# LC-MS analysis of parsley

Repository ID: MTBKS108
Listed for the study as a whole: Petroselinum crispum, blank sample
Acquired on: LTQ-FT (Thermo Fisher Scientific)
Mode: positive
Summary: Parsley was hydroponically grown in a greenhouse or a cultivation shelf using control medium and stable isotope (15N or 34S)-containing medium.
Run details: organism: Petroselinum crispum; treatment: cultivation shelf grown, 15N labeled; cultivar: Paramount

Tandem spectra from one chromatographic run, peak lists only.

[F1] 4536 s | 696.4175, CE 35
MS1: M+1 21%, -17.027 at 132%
**MAIN PEAKS (>10%)** 678.308; 665.569; 664.478; 597.462; 526.418
**OTHER PEAKS (<10%)** 687.966; 679.791; 679.029; 677.143; 667.321; 663.180; 637.583; 624.347; 598.124; 576.988; 571.466; 566.302; 534.394; 528.191; 524.319; 521.348; 518.263; 499.588; 487.684; 473.276; 464.351; 415.887; 267.039

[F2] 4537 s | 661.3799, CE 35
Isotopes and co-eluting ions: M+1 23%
**MAIN PEAKS (>10%)** 643.616; 643.015; 499.349; 481.439; 463.302; 445.335; 427.374; 421.251; 407.358; 371.389; 353.304; 347.289; 337.286; 335.337; 263.306
**OTHER PEAKS (<10%)** 612.649; 608.407; 607.655; 572.328; 520.256; 389.403; 377.425; 343.202; 321.052; 317.349; 307.351; 230.989; 199.180

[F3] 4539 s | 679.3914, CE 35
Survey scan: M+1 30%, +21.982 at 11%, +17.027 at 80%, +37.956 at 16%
**MAIN PEAKS (>10%)** 661.929; 661.121; 652.284; 647.541; 635.548; 633.476; 608.624; 601.942; 587.226; 529.458; 507.505
**OTHER PEAKS (<10%)** 644.198; 642.677; 634.779; 617.623; 611.745; 592.221; 581.149; 575.517; 519.408; 495.435; 490.464; 471.831; 463.501; 385.282; 355.369; 286.083; 267.176

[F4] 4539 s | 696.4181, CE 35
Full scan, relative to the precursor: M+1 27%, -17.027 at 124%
**MAIN PEAKS (>10%)** 678.764; 677.769; 664.444; 598.747; 499.278
**OTHER PEAKS (<10%)** 687.947; 686.751; 665.526; 661.401; 642.763; 609.274; 606.695; 592.314; 576.095; 568.164; 526.180; 524.164; 495.438; 489.490; 478.368; 471.376; 413.204; 403.318; 366.198; 356.086; 327.318

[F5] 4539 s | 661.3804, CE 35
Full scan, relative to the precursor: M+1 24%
**MAIN PEAKS (>10%)** 643.094; 499.417; 481.255; 463.441; 445.449; 427.370; 407.328; 389.313; 371.344; 367.287; 353.390; 337.364; 263.247
**OTHER PEAKS (<10%)** 629.575; 608.438; 587.016; 435.311; 421.306; 333.324; 329.246; 317.296; 311.273; 305.360; 299.180; 279.223; 257.275; 243.296; 205.158

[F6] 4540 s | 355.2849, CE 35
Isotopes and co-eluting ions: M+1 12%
**MAIN PEAKS (>10%)** 337.350; 314.042; 313.219; 263.244; 245.256
**OTHER PEAKS (<10%)** 334.139; 331.916; 331.095; 319.377; 309.260; 285.250; 283.142; 281.168; 279.149; 268.963; 267.099; 265.313; 225.086; 199.116; 197.139; 189.044; 177.068; 165.079; 111.052

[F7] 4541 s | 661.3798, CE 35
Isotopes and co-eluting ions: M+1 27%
**MAIN PEAKS (>10%)** 643.305; 499.421; 481.352; 463.411; 445.473; 421.413; 389.290; 371.350; 353.290; 337.376; 245.114
**OTHER PEAKS (<10%)** 625.653; 607.360; 568.435; 419.340; 407.364; 391.310; 379.464; 347.404; 329.351; 319.059; 307.352; 287.018; 263.165; 261.298; 243.284; 239.173; 231.247

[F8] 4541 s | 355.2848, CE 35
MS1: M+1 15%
**MAIN PEAKS (>10%)** 337.244; 314.024; 313.219; 263.259; 245.283
**OTHER PEAKS (<10%)** 331.848; 330.929; 323.265; 320.179; 319.213; 311.226; 297.357; 295.337; 281.151; 273.962; 267.166; 265.302; 259.201; 247.136; 243.284; 237.012; 179.210; 177.074; 175.141; 163.069; 161.091; 149.062; 138.961

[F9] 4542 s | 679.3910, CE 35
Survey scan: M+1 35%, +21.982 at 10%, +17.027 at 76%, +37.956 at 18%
**MAIN PEAKS (>10%)** 671.438; 661.659; 636.606; 633.808; 621.672; 609.949; 604.113; 595.128; 567.929; 565.280; 538.476; 533.443; 517.074; 515.276; 509.971; 506.473; 469.556; 426.201; 422.160; 417.298; 412.441; 385.160; 300.979

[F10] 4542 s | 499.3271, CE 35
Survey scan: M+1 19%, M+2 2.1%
**MAIN PEAKS (>10%)** 481.422; 463.422; 445.456; 407.370; 371.395; 353.388; 337.367; 263.288
**OTHER PEAKS (<10%)** 490.255; 464.717; 462.504; 427.452; 421.665; 389.478; 379.294; 355.242; 341.326; 335.415; 329.315; 305.245; 287.180; 273.310; 261.170; 245.109; 225.177; 201.055; 161.052; 149.145

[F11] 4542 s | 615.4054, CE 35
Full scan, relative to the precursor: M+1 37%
**MAIN PEAKS (>10%)** 598.438; 597.464; 580.238; 524.506; 523.415; 221.187
**OTHER PEAKS (<10%)** 599.429; 556.540; 542.562; 516.194; 509.277; 507.617; 506.484; 505.502; 458.328; 430.518; 412.359; 390.291; 388.436; 387.346; 376.453; 363.239; 275.975; 249.224; 247.155; 233.291; 222.132; 195.214

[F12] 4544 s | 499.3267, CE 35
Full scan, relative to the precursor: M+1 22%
**MAIN PEAKS (>10%)** 481.386; 463.506; 445.433; 371.285; 337.356; 263.235
**OTHER PEAKS (<10%)** 443.015; 427.431; 421.368; 419.511; 407.446; 403.419; 391.409; 389.372; 379.355; 365.281; 353.263; 335.295; 329.270; 325.370; 317.258; 293.269; 291.201; 245.171; 237.039; 197.029; 145.060; 142.938

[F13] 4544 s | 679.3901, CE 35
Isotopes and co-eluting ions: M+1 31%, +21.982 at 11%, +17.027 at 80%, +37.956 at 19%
**MAIN PEAKS (>10%)** 672.561; 662.590; 639.017; 608.743; 605.569; 592.308; 589.719; 588.549; 576.093; 575.113; 548.288; 535.584; 509.158; 484.172; 479.223; 426.220; 403.459; 370.898; 370.147

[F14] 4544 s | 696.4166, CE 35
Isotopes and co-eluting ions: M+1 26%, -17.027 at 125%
**MAIN PEAKS (>10%)** 687.774; 679.373; 678.129; 676.088; 674.963; 668.452; 666.774; 665.202; 662.511; 650.681; 637.464; 636.232; 635.364; 616.710; 615.257; 611.501; 608.144; 599.601; 585.378; 567.496; 566.546; 565.290; 541.753; 535.050; 521.315; 470.821; 358.698; 247.088

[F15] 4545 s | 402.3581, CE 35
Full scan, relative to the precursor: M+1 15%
**MAIN PEAKS (>10%)** 283.345

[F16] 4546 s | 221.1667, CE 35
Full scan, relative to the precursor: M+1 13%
**MAIN PEAKS (>10%)** 122.920; 105.027

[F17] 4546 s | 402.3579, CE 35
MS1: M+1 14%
**MAIN PEAKS (>10%)** 283.268

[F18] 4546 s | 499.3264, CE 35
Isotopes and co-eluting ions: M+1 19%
**MAIN PEAKS (>10%)** 481.398; 463.367; 445.313; 337.389; 335.330; 263.201; 245.185
**OTHER PEAKS (<10%)** 480.363; 439.406; 433.368; 427.358; 421.461; 409.382; 389.451; 379.280; 377.224; 365.207; 353.337; 347.298; 321.397; 317.237; 305.277; 293.087; 291.253; 275.170; 257.146; 243.202; 201.148

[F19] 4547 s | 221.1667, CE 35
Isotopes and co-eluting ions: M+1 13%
**MAIN PEAKS (>10%)** 123.965; 122.939; 105.932; 104.923

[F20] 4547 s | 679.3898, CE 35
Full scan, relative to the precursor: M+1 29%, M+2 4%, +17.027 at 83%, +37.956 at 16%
**MAIN PEAKS (>10%)** 664.003; 662.018; 648.586; 647.757; 634.416; 625.333; 622.177; 614.516; 590.129; 568.190; 556.331; 554.050; 508.663; 507.409; 491.723; 385.231; 320.970; 302.239; 300.023; 240.131
**OTHER PEAKS (<10%)** 662.776; 600.072; 577.657; 468.394; 370.368; 365.010; 333.146; 320.315

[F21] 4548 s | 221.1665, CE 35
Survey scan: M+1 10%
**MAIN PEAKS (>10%)** 122.926; 104.955

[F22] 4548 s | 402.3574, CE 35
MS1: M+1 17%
**MAIN PEAKS (>10%)** 283.292

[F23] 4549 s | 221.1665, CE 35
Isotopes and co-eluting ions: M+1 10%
**MAIN PEAKS (>10%)** 124.010; 122.928; 104.916
**OTHER PEAKS (<10%)** 106.008

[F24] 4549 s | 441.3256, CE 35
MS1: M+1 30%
**MAIN PEAKS (>10%)** 423.191; 405.094; 395.370; 393.253; 386.113; 367.759; 249.038; 237.063; 221.031; 219.065; 212.036
**OTHER PEAKS (<10%)** 391.738; 347.423; 238.957

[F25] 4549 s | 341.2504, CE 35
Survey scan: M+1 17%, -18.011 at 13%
**MAIN PEAKS (>10%)** 323.251
**OTHER PEAKS (<10%)** 305.198; 299.273; 247.231; 231.124; 217.145; 175.057; 172.975; 163.102; 161.132; 148.993; 147.011; 135.117; 121.043; 109.022

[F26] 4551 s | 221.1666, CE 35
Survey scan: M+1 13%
**MAIN PEAKS (>10%)** 122.941; 104.998

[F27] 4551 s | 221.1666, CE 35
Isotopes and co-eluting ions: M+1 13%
**MAIN PEAKS (>10%)** 124.032; 122.988; 104.903
**OTHER PEAKS (<10%)** 105.966

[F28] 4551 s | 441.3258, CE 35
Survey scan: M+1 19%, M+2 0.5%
**MAIN PEAKS (>10%)** 427.039; 423.375; 385.471; 368.004; 221.087
**OTHER PEAKS (<10%)** 386.090; 379.029; 326.245; 322.265; 315.218; 312.980; 288.918; 276.885; 242.917

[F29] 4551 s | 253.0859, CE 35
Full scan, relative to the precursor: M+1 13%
**MAIN PEAKS (>10%)** 238.096; 235.145; 225.034; 151.008; 129.017
**OTHER PEAKS (<10%)** 239.235; 233.161; 217.103; 210.992; 207.255; 197.081; 193.092; 185.221; 179.053; 175.044; 171.069; 168.942; 167.014; 155.143; 152.041; 149.111; 123.054; 115.011; 103.074; 76.931

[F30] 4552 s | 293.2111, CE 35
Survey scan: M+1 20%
**MAIN PEAKS (>10%)** 275.183; 257.231; 177.133
**OTHER PEAKS (<10%)** 265.184; 247.127; 239.234; 233.136; 229.161; 223.176; 191.161; 182.978; 179.116; 173.053; 171.119; 165.105; 163.097; 161.147; 159.025; 151.068; 149.063; 147.024; 145.103; 137.059; 125.121; 110.978

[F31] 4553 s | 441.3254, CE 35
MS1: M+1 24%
**MAIN PEAKS (>10%)** 407.935; 272.089; 221.227
**OTHER PEAKS (<10%)** 425.349; 420.079; 414.396; 368.124; 353.381; 331.213; 278.294; 271.209; 270.163; 249.106; 245.292; 225.278

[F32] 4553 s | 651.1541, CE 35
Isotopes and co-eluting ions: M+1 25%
**MAIN PEAKS (>10%)** 519.127; 271.097
**OTHER PEAKS (<10%)** 632.292; 604.455; 565.061; 501.133; 475.106; 433.195; 403.231

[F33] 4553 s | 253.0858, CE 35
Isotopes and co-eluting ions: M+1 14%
**MAIN PEAKS (>10%)** 238.159; 235.076; 225.212; 150.944; 128.993
**OTHER PEAKS (<10%)** 243.789; 211.120; 208.888; 207.175; 197.172; 193.899; 185.059; 183.109; 181.869; 179.178; 177.108; 170.925; 169.136; 167.115; 151.978; 125.085; 123.069; 104.874

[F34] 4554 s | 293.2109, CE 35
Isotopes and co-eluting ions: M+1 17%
**MAIN PEAKS (>10%)** 275.174; 257.168
**OTHER PEAKS (<10%)** 265.307; 247.190; 239.241; 237.073; 233.229; 229.239; 223.084; 205.072; 183.076; 178.986; 177.081; 171.031; 165.023; 163.094; 161.085; 159.063; 150.993; 148.984; 145.089; 124.975; 110.864; 94.956

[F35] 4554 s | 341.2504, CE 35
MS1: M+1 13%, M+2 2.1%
**MAIN PEAKS (>10%)** 323.334
**OTHER PEAKS (<10%)** 313.299; 312.375; 305.236; 299.243; 285.312; 255.264; 247.295; 231.161; 217.081; 189.063; 187.105; 177.109; 175.012; 163.102; 161.051; 148.959; 147.028; 135.049; 130.928; 120.928; 108.995

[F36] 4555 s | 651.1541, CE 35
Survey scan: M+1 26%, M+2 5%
**MAIN PEAKS (>10%)** 519.237; 271.154
**OTHER PEAKS (<10%)** 633.482; 632.590; 604.566; 565.252; 501.196; 475.108; 433.084; 403.335; 351.254; 327.168

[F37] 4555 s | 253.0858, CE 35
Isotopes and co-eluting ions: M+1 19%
**MAIN PEAKS (>10%)** 238.179; 235.185; 225.119; 151.006; 128.999
**OTHER PEAKS (<10%)** 251.149; 234.113; 218.213; 217.231; 211.241; 209.194; 207.212; 197.172; 195.153; 191.134; 189.010; 185.022; 182.046; 179.072; 167.082; 155.022; 151.944; 102.995; 95.006

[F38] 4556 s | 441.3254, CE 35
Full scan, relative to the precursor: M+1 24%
**MAIN PEAKS (>10%)** 427.322; 425.198; 424.397; 423.692; 406.417; 396.118; 368.810; 367.880; 222.229; 221.239; 133.008
**OTHER PEAKS (<10%)** 419.944; 418.788; 410.998; 407.062; 401.406; 396.972; 393.434; 386.063; 370.380; 322.278; 199.955; 181.203

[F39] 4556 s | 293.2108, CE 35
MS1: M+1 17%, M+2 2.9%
**MAIN PEAKS (>10%)** 275.179; 257.157; 223.132; 177.130
**OTHER PEAKS (<10%)** 247.175; 239.273; 237.145; 229.202; 191.193; 187.209; 183.052; 179.111; 175.201; 173.119; 171.109; 165.104; 163.130; 161.104; 159.085; 154.965; 151.047; 149.130; 147.018; 145.078; 123.069

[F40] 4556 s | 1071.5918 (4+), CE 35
**MAIN PEAKS (>10%)** 1546.634; 1413.982; 1343.392; 1321.573; 1300.187; 1293.280; 1292.412; 1287.750; 1282.849; 1259.549; 1235.480; 1234.751; 1169.530; 1107.694; 1107.067; 1022.950; 964.187; 908.647; 894.542; 856.130; 844.596; 843.026; 778.965; 728.646; 722.304; 508.375; 409.319
**OTHER PEAKS (<10%)** 1269.514

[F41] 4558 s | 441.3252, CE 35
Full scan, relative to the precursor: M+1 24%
**MAIN PEAKS (>10%)** 433.237; 424.345; 415.318; 414.392; 391.429; 368.009; 287.032; 222.211; 221.180
**OTHER PEAKS (<10%)** 398.428; 396.217; 375.463; 370.285; 358.161; 354.718; 341.200; 332.914; 293.117; 250.720; 226.868

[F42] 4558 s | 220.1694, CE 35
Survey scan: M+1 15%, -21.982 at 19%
**MAIN PEAKS (>10%)** 122.010; 105.000
**OTHER PEAKS (<10%)** 204.972; 202.139

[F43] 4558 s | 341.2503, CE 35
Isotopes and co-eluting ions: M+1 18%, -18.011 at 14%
**MAIN PEAKS (>10%)** 325.292
**OTHER PEAKS (<10%)** 247.278

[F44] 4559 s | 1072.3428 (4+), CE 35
**MAIN PEAKS (>10%)** 1819.223; 1818.449; 1321.415; 1300.175; 1293.152; 1292.383; 1258.988; 1235.370; 1234.723; 1107.454; 964.786; 909.194; 908.533; 843.397; 778.566; 409.415
**OTHER PEAKS (<10%)** 1768.629; 1558.051; 1315.775; 1301.027; 1259.942; 1239.692; 1211.379; 1047.087; 1001.650; 923.434; 887.179; 844.935

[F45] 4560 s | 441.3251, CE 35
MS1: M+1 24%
**MAIN PEAKS (>10%)** 434.086; 427.259; 424.432; 419.224; 401.261; 393.427; 385.951; 367.937; 361.146; 311.331; 299.310; 297.139; 278.047; 266.221; 222.178; 221.266

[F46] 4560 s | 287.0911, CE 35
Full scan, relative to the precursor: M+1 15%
**MAIN PEAKS (>10%)** 202.970
**OTHER PEAKS (<10%)** 255.134; 215.064; 202.142; 201.009

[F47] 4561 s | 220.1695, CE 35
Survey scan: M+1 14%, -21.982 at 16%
**MAIN PEAKS (>10%)** 122.008; 105.042
**OTHER PEAKS (<10%)** 204.181; 202.233

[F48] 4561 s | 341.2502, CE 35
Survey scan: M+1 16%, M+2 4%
**MAIN PEAKS (>10%)** 325.305
**OTHER PEAKS (<10%)** 315.339; 307.348; 247.313; 233.079

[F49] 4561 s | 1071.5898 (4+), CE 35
**MAIN PEAKS (>10%)** 1360.759; 1354.038; 1292.417; 1259.512; 1252.774; 1236.661; 1234.848; 1225.597; 1169.464; 1034.726; 963.696; 908.580; 844.578; 842.965; 508.524; 409.342
**OTHER PEAKS (<10%)** 1962.915; 1946.125; 1820.409; 1442.042; 1413.942; 1300.622; 1258.852; 1209.974; 813.417; 778.692; 664.976; 561.300

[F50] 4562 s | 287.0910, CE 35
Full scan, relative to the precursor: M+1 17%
**MAIN PEAKS (>10%)** 202.977
**OTHER PEAKS (<10%)** 215.063; 202.154; 200.968

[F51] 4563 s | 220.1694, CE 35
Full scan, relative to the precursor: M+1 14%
**MAIN PEAKS (>10%)** 122.008; 105.016
**OTHER PEAKS (<10%)** 210.802; 199.151
